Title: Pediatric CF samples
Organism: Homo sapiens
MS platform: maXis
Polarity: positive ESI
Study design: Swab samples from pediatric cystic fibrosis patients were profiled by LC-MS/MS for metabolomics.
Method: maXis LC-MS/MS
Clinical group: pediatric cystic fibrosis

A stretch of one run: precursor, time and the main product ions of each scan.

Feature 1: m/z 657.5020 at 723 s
major [> 20 %] at m/z 309.2758 311.2928 655.5258 657.5068.
minor [≤ 20 %] at m/z 157.1190 175.1319 233.1768 283.2593 310.2790 339.1078 365.1383 373.2257 447.2866 459.3609 505.3269 587.3881 654.5114 654.5545.

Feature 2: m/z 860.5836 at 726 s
major [> 20 %] at m/z 792.5949 793.5955.
minor [≤ 20 %] at m/z 99.0745 119.0799 125.0911 291.2124 331.2177 333.1985 337.1075 384.3807 438.8090 554.8726 794.6013 814.6163 856.7027 857.6082 857.6813 858.6166.

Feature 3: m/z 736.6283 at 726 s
major [> 20 %] at m/z 255.2300 283.2614 453.2990 736.6224.
minor [≤ 20 %] at m/z 133.0815 149.1261 207.1307 256.2356 261.1754 284.2680 285.2654 297.2719 365.1256 411.3729 465.3689 670.5906 733.5501 734.5411.

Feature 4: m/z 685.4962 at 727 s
major [> 20 %] at m/z 151.1095 291.2134 397.2720 398.2640 399.2131 401.2257 403.2462 664.6265 682.5822 683.5135.
minor [≤ 20 %] at m/z 121.0983 135.0948 136.1169 250.2495 283.2563 366.1222 402.0462 621.4944.

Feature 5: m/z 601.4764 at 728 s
major [> 20 %] at m/z 261.1444 262.1489 283.2590 365.1349 601.4772.
minor [≤ 20 %] at m/z 117.0707 157.0977 166.0870 185.1317 188.1491 203.1180 261.1049 274.1897 280.2548 284.2643 285.2666 598.4568 599.4623.

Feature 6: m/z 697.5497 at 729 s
major [> 20 %] at m/z 695.5784 697.5533.
minor [≤ 20 %] at m/z 133.0974 255.1712 256.2292 261.1148 297.2688 310.2874 384.3315 385.2435 411.2471 413.2115 413.2573 415.2436 415.2922 442.2952 456.3083 631.4715.

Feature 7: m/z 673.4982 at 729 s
major [> 20 %] at m/z 283.2615 284.2695 387.2518 671.5143 673.5015.
minor [≤ 20 %] at m/z 101.0919 139.1131 199.1310 232.0362 283.3109 328.2180 359.2140 361.2393 388.2529 417.2338 602.5075 603.5104 670.5208.

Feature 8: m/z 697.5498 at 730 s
major [> 20 %] at m/z 695.5341 695.5742 697.5557.
minor [≤ 20 %] at m/z 135.1154 151.1183 158.9598 190.1629 191.1368 221.1861 241.1445 283.2658 354.2459 355.2713 385.2347 411.2429 413.2725 439.3260 631.4662.

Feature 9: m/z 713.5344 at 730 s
major [> 20 %] at m/z 401.2291 711.5143.
minor [≤ 20 %] at m/z 87.9725 133.0829 177.0921 191.1755 203.1576 225.1540 309.2786 310.2743 399.2093 403.2491 427.2730 429.2534 433.2691 647.4612 710.5978 710.8093.

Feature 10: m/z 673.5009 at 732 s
major [> 20 %] at m/z 283.2626 359.2182 387.2490 389.2255 602.5200 603.5093 671.5149 673.5058.
minor [≤ 20 %] at m/z 200.1108 223.0850 307.2675 309.2775 346.2061 365.1260 388.2559 390.2296 501.3322 604.5106.

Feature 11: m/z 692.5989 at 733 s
major [> 20 %] at m/z 255.2311 283.2614.
minor [≤ 20 %] at m/z 101.1123 145.1000 195.1443 203.1252 207.0990 256.2354 297.2692 307.1793 311.2941 329.2345 337.0984 365.1480 438.2878 667.4431 689.5067 690.5321.

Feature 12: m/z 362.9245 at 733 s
major [> 20 %] at m/z 90.9708 105.0294 163.0716 243.1002.
minor [≤ 20 %] at m/z 106.0360 121.0633 157.0173 158.9632 164.0754 165.0817 177.1040 361.1747 361.2245 361.3865.

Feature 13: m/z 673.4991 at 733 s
major [> 20 %] at m/z 283.2657 387.2499 671.5185 673.5002.
minor [≤ 20 %] at m/z 226.9488 284.2628 307.2578 309.2736 316.1905 333.1712 337.1056 345.1970 425.4157 563.3737 602.5101 629.4725 670.5279 671.5928.

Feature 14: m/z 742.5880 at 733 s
major [> 20 %] at m/z 203.1742 397.3875 455.3091 739.5536 739.5885 740.5562 740.6029 742.5917.
minor [≤ 20 %] at m/z 127.1451 164.1095 175.1055 227.0291 235.1638 307.1548 335.2885 411.3686 602.4971 627.4525.

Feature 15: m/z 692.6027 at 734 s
major [> 20 %] at m/z 255.2273 256.2309 283.2634.
minor [≤ 20 %] at m/z 85.0957 97.0951 181.1221 203.1805 217.1998 267.1610 297.2753 311.2918 383.2098 397.3328 437.3432 667.7868 689.5026 689.5616 692.6033.

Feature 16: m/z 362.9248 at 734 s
major [> 20 %] at m/z 105.0289 163.0721.
minor [≤ 20 %] at m/z 90.9705 106.0326 158.9468 164.0757 187.0847 229.0792 243.0958 275.1345 361.2348.

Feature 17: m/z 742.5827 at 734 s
major [> 20 %] at m/z 226.9470 739.6029 740.5659 740.6152 742.5884.
minor [≤ 20 %] at m/z 97.0949 125.0560 133.0934 135.1142 163.1491 207.1504 283.2590 307.2634 325.2023 455.2462 456.2493 489.3661 496.8387.

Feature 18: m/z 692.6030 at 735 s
major [> 20 %] at m/z 255.2283 283.2586.
minor [≤ 20 %] at m/z 121.0974 125.0521 133.0896 151.1037 189.1157 189.1571 256.2338 297.2754 309.2780 383.2204 403.2482 447.2936 628.3192 631.4547 689.5366 690.5157.

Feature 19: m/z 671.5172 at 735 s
major [> 20 %] at m/z 309.2770 329.2400 387.2480 388.2615 667.7942 668.1299 668.4666 669.5280 671.5132.
minor [≤ 20 %] at m/z 235.1313 281.1390 296.2530 333.1684 345.1929 367.3480 389.2241 496.3274 668.7957.

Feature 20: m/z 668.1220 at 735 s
major [> 20 %] at m/z 117.0872 244.1655 313.1923 365.1348 371.2416 389.2542 409.2617 447.2972 467.3037 505.3395 506.3337 525.3463 563.3848 621.4197 664.5554 665.5643 666.5714 668.1190.

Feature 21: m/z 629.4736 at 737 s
major [> 20 %] at m/z 283.2610 315.1538 345.2017.
minor [≤ 20 %] at m/z 233.0723 303.1865 307.2555 309.2732 317.1745 319.1830 343.2211 345.2521 365.1346 471.3705 473.4061 474.3930 627.4550 627.4932 629.4669.

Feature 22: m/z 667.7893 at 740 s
major [> 20 %] at m/z 151.1083 175.1307 226.9504 233.1687 325.1985 351.7225 365.1342 387.2448 389.2446 447.2930 467.7992 505.3282 563.3732 564.3762 664.5515 665.5566 667.7798.
minor [≤ 20 %] at m/z 133.0963.

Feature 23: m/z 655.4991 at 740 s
major [> 20 %] at m/z 309.2776 337.1013 338.1049 339.1068 653.5272 655.4957.
minor [≤ 20 %] at m/z 109.0986 211.1253 233.0248 264.2661 283.2654 291.2358 317.1685 340.1133 343.2259 555.4395 627.4939 652.5510.

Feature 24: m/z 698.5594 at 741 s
major [> 20 %] at m/z 135.1133 387.2416 401.2297 627.4212 631.4675 632.4623 695.5234 695.5738 696.5869 698.5635.
minor [≤ 20 %] at m/z 183.0958 275.1996 283.2614 300.2595 414.2715 415.2444 628.4223 646.5975.

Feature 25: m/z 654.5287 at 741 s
major [> 20 %] at m/z 337.1024 338.1051.
minor [≤ 20 %] at m/z 339.1068 369.2377 651.5461 652.5544 654.5345.

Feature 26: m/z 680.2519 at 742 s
major [> 20 %] at m/z 337.1032 365.1340 366.1368.
minor [≤ 20 %] at m/z 338.1071.

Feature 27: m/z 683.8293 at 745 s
major [> 20 %] at m/z 117.0896 166.1254 175.1291 233.1729 302.2037 337.1046 338.1079 365.1347 366.1368 367.1400 438.2883 447.2884 505.3279 506.3418 563.3771 621.4167 679.4509 681.5522.

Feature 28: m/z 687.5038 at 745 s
major [> 20 %] at m/z 157.1195 175.1292 283.2604 297.2808 313.1984 380.2419 389.2435 403.2494 447.2862 467.3139 503.3178 505.3246 525.3540 563.3765 621.4463 679.4564 685.5001 685.5490.

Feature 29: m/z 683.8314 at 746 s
major [> 20 %] at m/z 117.0862 157.1187 175.1298 233.1706 291.2162 337.0959 338.1060 365.1329 366.1368 389.2453 447.2920 467.3072 505.3325 563.3754 621.4172 679.4558 681.5429 681.5734.

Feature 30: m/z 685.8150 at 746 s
major [> 20 %] at m/z 117.0878 175.1301 233.1708 244.1631 273.1853 291.2164 349.2578 389.2467 409.2668 438.2788 447.2898 503.3261 505.3305 506.3340 563.3751 621.4209 679.4609 683.5518.
